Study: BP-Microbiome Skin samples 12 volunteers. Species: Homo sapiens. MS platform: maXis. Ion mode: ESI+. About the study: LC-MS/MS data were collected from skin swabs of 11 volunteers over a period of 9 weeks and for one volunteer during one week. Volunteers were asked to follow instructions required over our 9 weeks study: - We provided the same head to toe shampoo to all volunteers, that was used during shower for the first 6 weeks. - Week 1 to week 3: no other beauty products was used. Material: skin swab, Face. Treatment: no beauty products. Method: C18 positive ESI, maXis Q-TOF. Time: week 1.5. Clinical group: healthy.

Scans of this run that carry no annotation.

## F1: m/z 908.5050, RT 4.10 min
ions:
  133.085: 41
  155.065: 42
  173.079: 74
  185.064: 45
  221.137: 57
  261.119: 40
  304.071: 47
  307.094: 45
  312.188: 40
  314.873: 55
  315.124: 43
  339.069: 40
  366.059: 45
  389.150: 46
  389.188: 56
  420.270: 39
  433.206: 55
  477.228: 50
  520.918: 44
  576.287: 45
  620.810: 68
  656.221: 63
  670.378: 38
  757.263: 42
  873.462: 44
  897.467: 46
  904.837: 46
  908.499: 100

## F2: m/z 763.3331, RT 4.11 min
ions:
  131.070: 17
  267.089: 20
  309.136: 12
  315.255: 14
  317.132: 12
  318.099: 13
  332.233: 17
  337.236: 17
  338.703: 14
  341.177: 20
  343.115: 16
  363.174: 17
  394.952: 18
  397.373: 12
  399.142: 12
  425.257: 12
  471.228: 12
  504.314: 15
  532.139: 12
  550.286: 13
  647.390: 18
  684.181: 12
  700.075: 14
  711.700: 17
  724.287: 16
  727.731: 15
  743.248: 20
  763.333: 100

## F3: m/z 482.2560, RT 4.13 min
ions:
  101.056: 38
  111.043: 47
  155.075: 42
  163.083: 38
  173.075: 52
  187.094: 40
  195.104: 46
  217.104: 100
  218.097: 39
  223.069: 48
  249.129: 45
  262.148: 49
  306.158: 38
  307.175: 48
  323.122: 45
  330.178: 42
  330.930: 39
  337.691: 39
  366.048: 43
  392.191: 45
  403.210: 48
  415.257: 55
  433.198: 49
  451.177: 38
  462.291: 43
  465.352: 44
  466.227: 48
  480.230: 67

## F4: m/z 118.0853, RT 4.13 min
ions:
  87.990: 20
  109.029: 8
  118.084: 100

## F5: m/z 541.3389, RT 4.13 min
ions:
  102.067: 27
  117.092: 28
  124.082: 30
  149.086: 28
  164.103: 31
  176.119: 24
  177.112: 100
  186.118: 25
  200.128: 25
  213.788: 28
  221.137: 36
  231.993: 24
  243.120: 26
  243.149: 46
  270.845: 33
  324.223: 25
  329.200: 24
  329.875: 30
  340.183: 25
  344.228: 32
  366.219: 26
  370.692: 24
  451.468: 25
  477.229: 25
  514.086: 25
  517.657: 26
  538.368: 25
  541.335: 26

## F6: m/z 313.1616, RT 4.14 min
ions:
  144.118: 64
  147.049: 24
  149.023: 42
  149.060: 48
  161.099: 47
  164.080: 50
  167.108: 64
  169.085: 42
  183.031: 42
  210.158: 46
  212.200: 100
  225.149: 43
  243.207: 51
  244.909: 41
  246.121: 55
  250.135: 46
  259.166: 52
  270.260: 51
  273.006: 42
  279.219: 27
  293.175: 43
  294.186: 51
  295.193: 27
  296.952: 38
  311.142: 38

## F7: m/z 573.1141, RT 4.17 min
ions:
  80.053: 47
  87.045: 38
  89.059: 83
  90.065: 49
  102.067: 40
  124.076: 52
  131.071: 78
  133.084: 100
  134.092: 34
  155.097: 73
  159.096: 34
  168.105: 55
  177.112: 74
  178.117: 42
  199.128: 70
  210.121: 36
  221.141: 67
  247.157: 37
  276.161: 39
  295.187: 36
  296.099: 39
  317.714: 46
  350.720: 34
  393.914: 38
  399.143: 38
  411.244: 37
  526.336: 39
  568.881: 38

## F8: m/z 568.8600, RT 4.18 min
ions:
  102.068: 77
  113.057: 42
  117.096: 33
  124.077: 34
  131.075: 45
  133.085: 100
  135.053: 34
  146.093: 37
  164.100: 33
  169.093: 34
  177.115: 34
  199.121: 42
  201.099: 45
  209.128: 39
  212.131: 46
  226.012: 39
  243.154: 41
  250.144: 35
  256.173: 44
  265.163: 38
  277.183: 41
  278.210: 40
  295.696: 39
  300.177: 46
  337.179: 34
  371.220: 41
  388.237: 49
  551.057: 34

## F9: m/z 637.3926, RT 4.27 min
ions:
  89.058: 100
  102.063: 26
  103.078: 36
  124.079: 32
  133.085: 43
  177.112: 25
  201.164: 25
  251.133: 32
  254.820: 34
  265.147: 25
  270.842: 26
  276.852: 27
  282.197: 27
  295.105: 27
  300.846: 30
  309.220: 27
  322.204: 29
  366.025: 30
  380.904: 33
  391.156: 27
  402.909: 26
  495.209: 26
  568.279: 27
  584.333: 26
  620.370: 35
  628.049: 27
  634.893: 27
  635.168: 36

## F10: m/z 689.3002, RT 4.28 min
ions:
  89.057: 23
  111.075: 28
  133.084: 56
  144.073: 13
  155.099: 19
  177.111: 17
  178.116: 14
  189.034: 13
  217.108: 13
  221.141: 23
  237.055: 12
  243.151: 12
  264.826: 14
  276.158: 14
  277.816: 14
  295.696: 12
  305.029: 13
  313.162: 13
  335.204: 13
  347.170: 14
  383.991: 12
  394.221: 12
  452.956: 14
  470.943: 12
  473.155: 14
  685.646: 14
  687.356: 16
  689.304: 100

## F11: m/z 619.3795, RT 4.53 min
ions:
  80.053: 32
  89.058: 41
  116.911: 26
  130.000: 26
  133.090: 100
  144.078: 32
  155.102: 30
  161.066: 24
  167.114: 23
  168.108: 34
  177.110: 76
  178.112: 29
  196.115: 27
  229.808: 29
  241.119: 25
  243.145: 34
  248.907: 29
  256.810: 27
  265.173: 31
  270.825: 30
  271.166: 35
  285.146: 24
  295.262: 25
  328.973: 31
  330.189: 34
  510.315: 24
  554.333: 24
  581.347: 29

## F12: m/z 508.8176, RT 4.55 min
ions:
  80.057: 33
  89.061: 55
  102.068: 63
  111.081: 39
  133.087: 100
  146.094: 68
  157.082: 26
  173.100: 25
  178.119: 29
  189.111: 24
  199.130: 31
  207.785: 33
  209.114: 28
  220.124: 26
  221.137: 59
  230.149: 39
  233.791: 28
  243.155: 29
  253.150: 24
  254.142: 24
  276.112: 26
  291.190: 30
  432.896: 25
  435.228: 35
  472.260: 25
  475.280: 31
  481.271: 24
  507.282: 51

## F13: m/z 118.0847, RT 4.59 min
ions:
  103.146: 2
  118.085: 100

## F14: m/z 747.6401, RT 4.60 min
ions:
  89.064: 38
  93.887: 30
  102.066: 36
  111.076: 39
  124.081: 39
  133.083: 69
  146.091: 44
  167.111: 31
  168.109: 35
  175.099: 36
  177.115: 57
  199.132: 30
  213.056: 34
  221.139: 100
  222.057: 35
  243.157: 31
  245.130: 42
  259.163: 35
  265.172: 34
  269.184: 39
  287.171: 31
  327.104: 31
  362.232: 40
  434.506: 41
  535.815: 40
  547.337: 40
  651.854: 36
  744.492: 38

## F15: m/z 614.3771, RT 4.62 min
ions:
  80.055: 47
  89.060: 97
  89.072: 54
  107.084: 47
  123.082: 58
  124.079: 58
  133.085: 100
  146.089: 62
  155.092: 47
  175.096: 52
  178.119: 52
  190.118: 48
  209.122: 47
  215.136: 46
  217.110: 49
  227.128: 93
  239.137: 66
  245.155: 48
  250.063: 49
  251.148: 52
  299.076: 47
  331.194: 45
  373.214: 53
  399.441: 61
  460.258: 51
  557.248: 49
  578.236: 55
  595.801: 45

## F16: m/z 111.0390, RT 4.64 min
ions:
  79.016: 69
  96.012: 71
  97.028: 100

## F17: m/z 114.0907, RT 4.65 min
ions:
  98.058: 9
  114.090: 100

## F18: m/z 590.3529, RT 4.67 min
ions:
  80.946: 57
  102.069: 59
  121.066: 50
  131.070: 52
  133.086: 100
  135.007: 52
  149.057: 48
  149.103: 65
  150.971: 66
  155.100: 57
  167.111: 53
  167.898: 50
  171.095: 54
  177.110: 70
  221.137: 94
  225.119: 53
  233.157: 73
  265.158: 48
  288.152: 61
  316.187: 52
  349.259: 50
  366.733: 49
  384.969: 65
  401.207: 54
  424.200: 62
  524.787: 60
  569.303: 53
  571.311: 50

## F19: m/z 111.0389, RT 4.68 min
ions:
  74.973: 55
  79.016: 68
  87.006: 86
  88.022: 78
  97.012: 60
  99.010: 100
  99.852: 65
  100.029: 77
  106.013: 63

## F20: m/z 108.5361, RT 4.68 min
ions:
  93.980: 10
  95.025: 49
  96.008: 100
  99.008: 86

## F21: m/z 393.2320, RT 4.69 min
ions:
  111.049: 60
  123.117: 51
  133.085: 69
  147.114: 63
  197.086: 42
  201.100: 77
  214.140: 59
  214.911: 56
  225.107: 41
  238.923: 54
  309.045: 79
  316.237: 53
  319.228: 58
  321.234: 49
  324.255: 44
  335.124: 42
  356.188: 51
  357.159: 74
  374.221: 54
  375.224: 54
  377.184: 47
  377.343: 40
  385.722: 54
  391.125: 44
  391.192: 62
  391.206: 59
  391.221: 100
  391.290: 43

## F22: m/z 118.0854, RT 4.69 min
ions:
  99.087: 3
  104.632: 17
  107.513: 21
  118.084: 100

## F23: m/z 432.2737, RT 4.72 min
ions:
  118.856: 78
  132.113: 88
  155.073: 88
  169.044: 94
  169.117: 74
  179.078: 94
  189.114: 69
  209.122: 61
  211.130: 100
  226.201: 57
  227.122: 51
  241.079: 38
  245.144: 61
  254.141: 72
  259.119: 61
  264.083: 43
  272.159: 53
  299.695: 81
  317.030: 47
  317.203: 65
  328.177: 74
  337.085: 56
  361.208: 79
  395.269: 61
  414.856: 46
  417.210: 60
  417.253: 65
  418.211: 44

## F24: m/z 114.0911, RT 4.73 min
ions:
  103.054: 31
  114.090: 100

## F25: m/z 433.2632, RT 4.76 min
ions:
  125.093: 43
  126.055: 60
  127.059: 42
  153.125: 33
  163.113: 65
  216.134: 50
  217.129: 31
  220.115: 62
  226.110: 35
  242.241: 32
  245.136: 50
  247.145: 51
  261.118: 33
  262.230: 48
  273.111: 32
  277.110: 33
  307.272: 35
  319.196: 41
  343.060: 45
  351.212: 42
  362.818: 59
  365.279: 100
  367.281: 50
  395.232: 37
  399.240: 56
  409.186: 45
  412.442: 35
  431.272: 35

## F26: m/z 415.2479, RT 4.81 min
ions:
  93.070: 59
  101.061: 65
  110.094: 66
  125.091: 75
  139.082: 56
  174.093: 53
  183.141: 56
  189.111: 54
  197.013: 46
  219.102: 53
  228.917: 44
  245.142: 56
  269.724: 54
  282.240: 59
  283.079: 46
  292.134: 76
  293.178: 46
  335.018: 52
  343.226: 58
  357.288: 70
  361.041: 67
  378.247: 56
  379.264: 65
  395.280: 52
  399.234: 55
  413.211: 55
  413.256: 77
  413.299: 100

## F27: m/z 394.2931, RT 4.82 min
ions:
  104.072: 27
  114.087: 30
  137.092: 15
  143.139: 34
  155.082: 18
  170.142: 38
  196.166: 22
  209.111: 22
  209.134: 21
  220.898: 16
  221.149: 12
  238.143: 23
  250.941: 12
  252.183: 28
  277.226: 26
  291.258: 16
  326.220: 19
  328.216: 26
  335.076: 16
  357.011: 21
  359.246: 20
  361.128: 16
  374.262: 15
  376.301: 27
  377.223: 22
  377.281: 13
  377.350: 19
  394.291: 100

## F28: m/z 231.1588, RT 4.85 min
ions:
  115.112: 42
  139.114: 59
  141.124: 48
  167.103: 100
  185.146: 37
  193.992: 29
  195.137: 53
  197.116: 54
  197.160: 71
  214.984: 59

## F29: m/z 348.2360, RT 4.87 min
ions:
  97.098: 22
  107.088: 25
  121.029: 25
  125.031: 17
  125.094: 25
  143.102: 19
  145.149: 18
  147.112: 29
  153.090: 33
  171.104: 22
  173.116: 17
  175.094: 20
  189.113: 100
  190.113: 25
  193.126: 18
  202.995: 22
  206.140: 26
  233.078: 21
  249.186: 21
  265.224: 18
  290.187: 21
  295.180: 16
  309.038: 19
  313.204: 81
  314.201: 18
  324.112: 22
  329.167: 19
  331.185: 24

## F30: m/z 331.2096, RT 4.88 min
ions:
  91.052: 44
  97.096: 44
  109.103: 52
  125.094: 44
  126.100: 33
  135.081: 78
  143.110: 27
  149.057: 45
  149.076: 50
  151.098: 32
  153.087: 43
  161.096: 36
  162.127: 41
  171.101: 47
  187.790: 30
  189.114: 100
  190.115: 30
  195.137: 42
  203.134: 36
  259.189: 38
  279.226: 62
  280.203: 31
  288.871: 42
  292.124: 33
  294.047: 42
  313.205: 67
  314.205: 37
  329.185: 52

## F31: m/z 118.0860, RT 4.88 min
ions:
  97.724: 21
  118.087: 100

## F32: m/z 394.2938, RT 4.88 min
ions:
  87.042: 51
  93.043: 71
  104.072: 100
  121.039: 44
  140.068: 70
  147.085: 46
  183.117: 43
  201.066: 39
  215.177: 58
  233.117: 40
  240.030: 42
  245.083: 59
  262.129: 37
  268.856: 62
  281.106: 37
  288.122: 39
  316.941: 37
  347.175: 61
  351.205: 57
  358.164: 44
  359.215: 46
  374.236: 54
  376.177: 49
  376.243: 49
  378.966: 34
  379.218: 48
  392.207: 48
  392.278: 40

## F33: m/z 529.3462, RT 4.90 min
ions:
  126.051: 64
  133.101: 76
  139.112: 87
  151.110: 81
  168.109: 97
  200.114: 81
  215.136: 96
  225.041: 71
  229.817: 85
  243.145: 81
  250.169: 81
  254.128: 72
  261.189: 68
  265.163: 65
  270.838: 89
  301.149: 78
  321.116: 80
  335.280: 77
  415.240: 65
  425.171: 67
  432.879: 78
  471.211: 67
  473.799: 83
  509.322: 65
  512.337: 72
  525.315: 68
  527.284: 100
  527.344: 95

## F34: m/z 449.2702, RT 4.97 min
ions:
  121.099: 70
  129.104: 36
  133.058: 64
  135.127: 66
  136.109: 47
  140.066: 46
  183.120: 53
  215.177: 41
  263.047: 47
  277.193: 49
  279.246: 39
  289.176: 53
  295.228: 58
  300.918: 55
  306.169: 54
  315.160: 58
  337.095: 47
  344.907: 33
  368.727: 73
  401.231: 64
  405.223: 55
  414.303: 80
  431.253: 59
  432.321: 43
  433.099: 39
  433.227: 53
  447.288: 49
  449.273: 100

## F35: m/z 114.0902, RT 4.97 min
ions:
  102.516: 21
  114.091: 100

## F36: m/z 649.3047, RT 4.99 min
ions:
  87.043: 31
  168.112: 25
  173.073: 28
  173.113: 27
  177.112: 33
  189.113: 28
  203.069: 27
  235.134: 29
  263.205: 28
  267.161: 23
  269.137: 22
  280.263: 23
  316.300: 23
  333.107: 26
  333.172: 23
  338.265: 46
  371.177: 21
  379.260: 34
  433.185: 24
  435.285: 29
  499.149: 22
  549.336: 22
  600.337: 28
  601.331: 21
  613.368: 24
  623.071: 26
  647.384: 23
  649.307: 100

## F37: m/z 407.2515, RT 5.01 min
ions:
  91.052: 67
  121.040: 55
  125.035: 27
  139.054: 48
  141.132: 100
  202.096: 36
  203.174: 48
  213.942: 58
  233.081: 51
  247.063: 23
  249.134: 63
  251.195: 60
  263.247: 37
  322.871: 57
  338.250: 45
  339.256: 38
  351.219: 50
  355.243: 38
  361.347: 41
  372.358: 20
  373.183: 43
  373.210: 37
  387.235: 73
  389.185: 38
  389.244: 97
  390.243: 42
  391.196: 17
  405.158: 70

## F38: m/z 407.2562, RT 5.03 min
ions:
  111.045: 18
  112.043: 13
  119.086: 17
  121.037: 18
  140.149: 13
  141.125: 14
  155.963: 16
  197.049: 24
  205.188: 31
  248.043: 14
  249.987: 17
  256.161: 14
  263.053: 14
  264.966: 13
  291.163: 16
  291.204: 14
  302.213: 14
  341.156: 15
  357.153: 21
  362.187: 17
  370.275: 18
  371.248: 19
  372.735: 13
  388.676: 20
  389.134: 13
  389.241: 28
  390.253: 17
  407.253: 100

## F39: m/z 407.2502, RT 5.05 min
ions:
  94.961: 40
  105.988: 41
  109.097: 68
  111.037: 40
  119.088: 44
  122.041: 39
  133.981: 47
  135.019: 39
  135.113: 37
  183.101: 62
  193.123: 49
  200.100: 39
  216.166: 37
  223.122: 39
  226.152: 39
  263.156: 65
  299.121: 38
  319.196: 38
  337.143: 43
  346.019: 50
  369.277: 37
  370.255: 49
  373.191: 45
  379.144: 40
  390.148: 41
  390.258: 54
  405.227: 38
  407.251: 100

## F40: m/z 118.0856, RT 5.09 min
ions:
  118.084: 100
  118.308: 4

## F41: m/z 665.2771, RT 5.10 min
ions:
  117.102: 13
  125.095: 11
  133.085: 12
  197.111: 12
  208.140: 10
  209.125: 10
  227.140: 11
  231.127: 18
  241.109: 13
  276.951: 12
  297.147: 11
  307.217: 13
  335.047: 13
  430.281: 11
  448.204: 14
  460.126: 12
  489.316: 12
  523.913: 13
  524.773: 18
  535.212: 14
  549.373: 13
  577.218: 14
  609.048: 18
  628.317: 13
  634.221: 16
  647.365: 11
  663.410: 16
  665.276: 100

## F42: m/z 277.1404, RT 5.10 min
ions:
  133.062: 54
  134.013: 50
  161.094: 55
  172.149: 46
  204.065: 66
  217.073: 44
  223.193: 49
  230.134: 43
  234.144: 35
  243.182: 44
  277.138: 100

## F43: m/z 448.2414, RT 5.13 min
ions:
  101.061: 100
  125.099: 61
  126.057: 44
  133.065: 22
  163.073: 33
  181.116: 40
  205.114: 32
  216.134: 37
  227.128: 28
  243.148: 28
  245.148: 36
  291.163: 32
  291.204: 37
  310.869: 23
  337.110: 29
  341.276: 40
  347.115: 26
  355.210: 41
  369.128: 29
  371.208: 31
  375.229: 34
  389.201: 22
  431.202: 33
  431.239: 24
  432.259: 28
  445.246: 29
  446.266: 22
  446.296: 22

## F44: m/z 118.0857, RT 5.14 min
ions:
  100.108: 12
  118.085: 100

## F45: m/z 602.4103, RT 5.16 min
ions:
  99.045: 35
  102.065: 52
  133.088: 54
  171.137: 40
  220.936: 39
  221.137: 44
  224.088: 47
  233.172: 38
  239.200: 38
  242.135: 42
  247.173: 35
  278.887: 42
  289.111: 37
  302.216: 40
  329.186: 36
  358.262: 46
  403.228: 37
  416.286: 59
  500.238: 37
  536.206: 44
  539.978: 40
  575.796: 42
  583.343: 35
  586.329: 48
  592.811: 35
  599.271: 46
  599.330: 37
  602.409: 100

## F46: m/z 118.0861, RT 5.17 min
ions:
  115.999: 14
  118.085: 100

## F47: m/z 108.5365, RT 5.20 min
ions:
  87.003: 59
  88.511: 37
  96.004: 49
  97.514: 55
  98.512: 100
  99.014: 51
  100.168: 26

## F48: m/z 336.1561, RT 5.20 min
ions:
  97.100: 70
  107.066: 53
  135.058: 100
  136.050: 60
  137.052: 64
  138.052: 79
  164.062: 60
  168.032: 81
  191.112: 64
  202.113: 55
  218.914: 51
  243.198: 49
  283.163: 82
  285.731: 11
  289.179: 51
  293.042: 21
  293.931: 74
  295.187: 53
  314.126: 82
  321.141: 62

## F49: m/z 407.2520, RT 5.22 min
ions:
  97.108: 16
  97.927: 14
  121.037: 18
  125.057: 9
  127.082: 7
  139.052: 13
  171.134: 9
  195.134: 8
  204.204: 10
  215.174: 9
  217.147: 10
  217.804: 7
  229.980: 9
  240.925: 7
  251.197: 11
  263.922: 7
  271.291: 10
  275.129: 10
  281.239: 7
  320.181: 7
  338.118: 8
  374.235: 7
  375.303: 7
  388.296: 9
  389.236: 19
  390.239: 9
  405.223: 11
  407.254: 100

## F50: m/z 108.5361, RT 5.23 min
ions:
  96.008: 100
  98.013: 75

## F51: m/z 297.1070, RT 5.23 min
ions:
  90.978: 34
  109.099: 38
  140.118: 37
  142.930: 33
  143.103: 27
  152.038: 44
  158.103: 33
  227.116: 35
  260.882: 28
  267.060: 21
  279.179: 18
  279.215: 34
  280.160: 46
  293.775: 20
  297.111: 100
